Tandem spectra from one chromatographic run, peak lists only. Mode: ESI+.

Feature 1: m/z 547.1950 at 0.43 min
<pre>
233.079[15]
337.104[100]
338.108[24]
339.112[3]
</pre>

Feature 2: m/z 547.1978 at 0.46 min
<pre>
233.081[12]
337.105[100]
338.108[22]
407.053[4]
</pre>

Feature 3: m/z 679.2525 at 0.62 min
<pre>
337.105[49]
338.107[8]
365.137[100]
366.139[25]
</pre>

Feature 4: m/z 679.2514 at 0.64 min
<pre>
337.105[48]
338.109[11]
365.136[100]
366.139[20]
</pre>

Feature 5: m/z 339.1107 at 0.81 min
<pre>
105.034[42]
163.077[26]
215.024[7]
337.056[5]
337.106[100]
</pre>

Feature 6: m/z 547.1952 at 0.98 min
<pre>
233.080[12]
337.105[100]
338.109[20]
</pre>

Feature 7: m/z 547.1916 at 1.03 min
<pre>
233.078[16]
337.104[100]
338.108[20]
</pre>

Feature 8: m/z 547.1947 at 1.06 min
<pre>
233.078[11]
337.105[100]
338.110[17]
</pre>

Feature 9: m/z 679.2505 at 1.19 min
<pre>
337.105[50]
338.110[12]
365.137[100]
366.140[27]
</pre>

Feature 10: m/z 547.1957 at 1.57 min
<pre>
233.079[12]
337.104[100]
338.106[22]
339.108[5]
</pre>

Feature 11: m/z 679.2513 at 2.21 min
<pre>
337.105[52]
338.109[10]
365.136[100]
366.140[25]
367.141[4]
</pre>

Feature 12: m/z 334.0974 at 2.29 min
<pre>
105.033[31]
106.037[3]
149.060[100]
150.064[8]
215.022[4]
</pre>

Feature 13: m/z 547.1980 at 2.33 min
<pre>
233.078[12]
337.104[100]
338.107[15]
</pre>

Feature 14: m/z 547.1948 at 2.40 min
<pre>
105.033[3]
233.078[19]
234.082[3]
337.105[100]
338.108[25]
339.107[3]
</pre>

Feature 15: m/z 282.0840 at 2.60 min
<pre>
92.050[34]
93.052[21]
108.044[42]
109.047[36]
124.088[100]
125.089[53]
156.013[43]
157.015[22]
158.009[19]
204.043[46]
205.047[33]
206.041[26]
214.115[26]
215.022[18]
</pre>

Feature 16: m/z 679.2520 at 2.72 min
<pre>
337.105[50]
338.110[11]
365.136[100]
366.140[20]
367.144[4]
</pre>

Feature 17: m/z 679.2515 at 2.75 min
<pre>
337.105[51]
338.106[10]
365.136[100]
366.140[24]
367.143[4]
</pre>

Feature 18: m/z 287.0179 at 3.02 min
<pre>
92.050[59]
93.053[7]
108.044[100]
109.047[8]
110.060[10]
120.055[4]
130.018[9]
132.011[4]
156.011[98]
157.015[5]
158.007[8]
</pre>

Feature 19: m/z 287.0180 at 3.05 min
<pre>
80.050[3]
92.050[70]
93.053[5]
108.045[100]
109.048[7]
110.060[11]
120.056[5]
130.017[12]
132.013[4]
156.011[88]
157.015[9]
158.007[6]
</pre>

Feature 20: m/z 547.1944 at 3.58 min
<pre>
233.079[12]
337.105[100]
338.076[3]
338.109[17]
339.110[3]
</pre>

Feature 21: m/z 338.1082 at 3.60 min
<pre>
105.035[42]
197.011[18]
215.023[36]
267.056[15]
285.076[13]
338.108[100]
</pre>

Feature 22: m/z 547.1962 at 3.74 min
<pre>
233.079[13]
234.081[5]
337.105[100]
338.109[16]
339.110[3]
407.055[3]
</pre>

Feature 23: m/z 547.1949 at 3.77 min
<pre>
233.081[18]
285.067[3]
337.105[100]
338.109[18]
339.110[5]
</pre>

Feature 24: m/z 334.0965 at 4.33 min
<pre>
105.034[28]
149.060[100]
150.063[11]
215.023[5]
</pre>

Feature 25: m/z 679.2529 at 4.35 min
<pre>
337.105[56]
338.107[11]
365.136[100]
366.139[21]
367.139[3]
</pre>

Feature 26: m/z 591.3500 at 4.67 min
<pre>
149.058[5]
197.014[5]
233.133[24]
278.191[100]
279.195[24]
337.105[6]
389.086[6]
407.062[6]
419.118[5]
</pre>

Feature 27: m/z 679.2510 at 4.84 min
<pre>
337.105[60]
338.109[10]
365.136[100]
366.139[22]
367.142[3]
</pre>

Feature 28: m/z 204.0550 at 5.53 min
<pre>
105.034[31]
184.112[100]
189.551[19]
</pre>

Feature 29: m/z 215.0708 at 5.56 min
<pre>
84.995[3]
103.007[12]
105.035[5]
113.964[4]
121.018[9]
139.029[4]
156.080[5]
184.113[100]
185.116[13]
212.107[99]
213.111[15]
</pre>

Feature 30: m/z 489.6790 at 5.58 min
<pre>
268.097[32]
269.100[6]
305.082[4]
314.087[23]
316.087[4]
319.098[12]
328.103[48]
329.105[5]
333.114[32]
334.099[8]
342.118[100]
343.120[10]
388.107[9]
489.679[7]
</pre>

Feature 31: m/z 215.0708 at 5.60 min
<pre>
56.966[6]
90.904[7]
95.050[6]
103.006[19]
105.033[16]
121.018[14]
149.941[5]
156.081[6]
179.001[6]
184.113[100]
185.114[12]
197.010[8]
212.108[100]
213.112[16]
</pre>

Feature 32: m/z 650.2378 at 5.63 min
<pre>
336.120[40]
337.105[100]
338.108[18]
</pre>

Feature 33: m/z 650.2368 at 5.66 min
<pre>
336.121[24]
337.105[100]
338.108[18]
</pre>

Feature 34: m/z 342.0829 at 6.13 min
<pre>
77.038[5]
105.034[100]
106.037[11]
163.075[80]
164.078[7]
197.009[3]
215.024[4]
</pre>

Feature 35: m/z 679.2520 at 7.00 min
<pre>
337.104[48]
338.110[10]
339.113[3]
365.136[100]
366.140[23]
</pre>

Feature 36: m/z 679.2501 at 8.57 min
<pre>
337.105[47]
338.108[8]
365.136[100]
366.140[22]
367.146[3]
</pre>

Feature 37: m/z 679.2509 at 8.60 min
<pre>
337.104[45]
338.109[10]
365.136[100]
366.138[25]
367.145[4]
</pre>

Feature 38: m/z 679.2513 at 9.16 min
<pre>
337.104[45]
338.107[10]
365.136[100]
366.139[21]
</pre>

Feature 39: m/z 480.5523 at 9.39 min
<pre>
338.108[8]
480.550[100]
</pre>

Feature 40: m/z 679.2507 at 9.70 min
<pre>
337.105[50]
338.107[12]
365.136[100]
366.140[23]
367.142[3]
</pre>

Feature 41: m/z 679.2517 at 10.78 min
<pre>
337.104[53]
338.108[9]
365.136[100]
366.138[26]
</pre>

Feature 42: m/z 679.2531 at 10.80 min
<pre>
337.105[51]
338.108[9]
365.136[100]
366.139[22]
</pre>

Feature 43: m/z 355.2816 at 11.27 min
<pre>
115.965[11]
133.975[6]
355.281[100]
</pre>

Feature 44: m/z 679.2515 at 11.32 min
<pre>
337.104[40]
338.108[10]
365.137[100]
366.139[25]
367.144[3]
</pre>

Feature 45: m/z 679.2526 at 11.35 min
<pre>
337.105[44]
338.107[11]
365.136[100]
366.140[24]
367.145[5]
495.266[8]
496.270[3]
551.329[4]
552.334[3]
607.388[8]
663.454[5]
</pre>

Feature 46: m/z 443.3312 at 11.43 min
<pre>
105.032[7]
135.971[7]
163.075[7]
179.070[12]
251.027[6]
259.041[7]
315.101[13]
333.111[6]
352.680[9]
353.184[7]
354.180[6]
389.171[24]
441.319[7]
443.334[100]
</pre>

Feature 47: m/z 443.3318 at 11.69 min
<pre>
115.963[7]
179.069[11]
259.032[6]
277.049[5]
287.100[6]
315.100[16]
333.109[8]
389.169[28]
441.308[7]
443.335[100]
</pre>

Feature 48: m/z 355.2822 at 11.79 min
<pre>
105.032[6]
163.074[5]
355.281[100]
</pre>

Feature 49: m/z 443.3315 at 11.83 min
<pre>
179.070[21]
217.040[5]
259.031[8]
315.098[15]
333.100[8]
389.170[20]
441.321[6]
443.333[100]
</pre>

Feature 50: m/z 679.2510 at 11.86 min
<pre>
337.105[42]
338.107[10]
365.136[100]
366.139[20]
367.143[4]
</pre>

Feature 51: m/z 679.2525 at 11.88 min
<pre>
337.105[44]
338.112[11]
365.137[100]
366.141[25]
367.138[3]
</pre>

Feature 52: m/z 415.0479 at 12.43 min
<pre>
105.034[36]
106.039[3]
149.060[100]
150.064[11]
150.984[10]
168.995[4]
195.010[10]
212.984[11]
230.998[5]
239.001[18]
265.014[7]
283.026[22]
284.032[3]
</pre>

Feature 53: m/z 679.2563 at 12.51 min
<pre>
337.106[50]
338.110[9]
365.137[100]
366.140[21]
</pre>

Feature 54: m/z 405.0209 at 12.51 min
<pre>
105.033[38]
106.038[7]
149.060[100]
150.061[6]
195.008[5]
215.027[7]
238.998[11]
265.022[5]
318.794[5]
</pre>

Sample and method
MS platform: maXis
Preparation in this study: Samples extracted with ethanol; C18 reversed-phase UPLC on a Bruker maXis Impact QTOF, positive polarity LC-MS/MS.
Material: standard mix
Method: C18 RP-UPLC maXis Impact positive mode
Run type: standard
